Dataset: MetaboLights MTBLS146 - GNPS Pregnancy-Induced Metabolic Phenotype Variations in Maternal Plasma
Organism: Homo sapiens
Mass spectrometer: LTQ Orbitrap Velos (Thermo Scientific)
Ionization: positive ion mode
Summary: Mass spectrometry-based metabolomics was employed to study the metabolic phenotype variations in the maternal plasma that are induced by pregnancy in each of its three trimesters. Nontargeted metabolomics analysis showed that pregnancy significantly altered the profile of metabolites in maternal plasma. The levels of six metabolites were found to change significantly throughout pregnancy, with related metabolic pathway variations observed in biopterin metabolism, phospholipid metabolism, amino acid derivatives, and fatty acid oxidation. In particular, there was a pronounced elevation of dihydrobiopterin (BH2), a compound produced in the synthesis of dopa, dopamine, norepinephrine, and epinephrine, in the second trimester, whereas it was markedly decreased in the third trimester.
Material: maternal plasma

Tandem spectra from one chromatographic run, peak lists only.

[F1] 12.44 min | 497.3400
{184.0639, 4536} {185.0656, 440} {478.3722, 9999} {479.3336, 6235}

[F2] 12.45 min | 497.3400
{184.1136, 4502} {185.1008, 467} {478.4338, 9999} {479.3581, 6337}

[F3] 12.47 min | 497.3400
{184.0764, 4511} {185.0646, 575} {478.3950, 9999} {479.3659, 6996}

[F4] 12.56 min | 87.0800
{55.0683, 9999} {57.0882, 1474} {69.1137, 1062}

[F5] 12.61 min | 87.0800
{54.9926, 9999} {69.0402, 1086}

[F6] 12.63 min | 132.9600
{87.0200, 1033} {88.9609, 9999} {101.0316, 7397} {104.9976, 456}

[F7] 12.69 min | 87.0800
{55.0416, 9999} {57.0714, 1449} {69.0630, 1037}

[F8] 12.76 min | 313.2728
{95.1299, 3740} {103.1152, 488} {109.1320, 3537} {123.1102, 2531} {125.1473, 792} {137.1538, 1539} {151.1659, 981} {165.1789, 737} {221.2372, 1112} {239.2584, 4555} {257.3013, 9999} {281.3083, 2356}

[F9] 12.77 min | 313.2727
{95.1137, 3569} {109.1175, 3366} {123.1404, 2473} {125.1624, 738} {137.1531, 1307} {165.1667, 821} {239.2707, 4733} {257.2926, 9999} {263.3234, 507} {281.2815, 2130}

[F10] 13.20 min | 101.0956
{59.0376, 9999} {69.0673, 7924} {71.0908, 1018} {83.0762, 822}

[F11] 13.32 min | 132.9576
{87.0536, 1011} {88.9759, 9999} {101.0520, 4638} {105.0683, 735}

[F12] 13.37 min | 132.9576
{87.0467, 586} {88.9796, 9999} {101.0461, 4160}
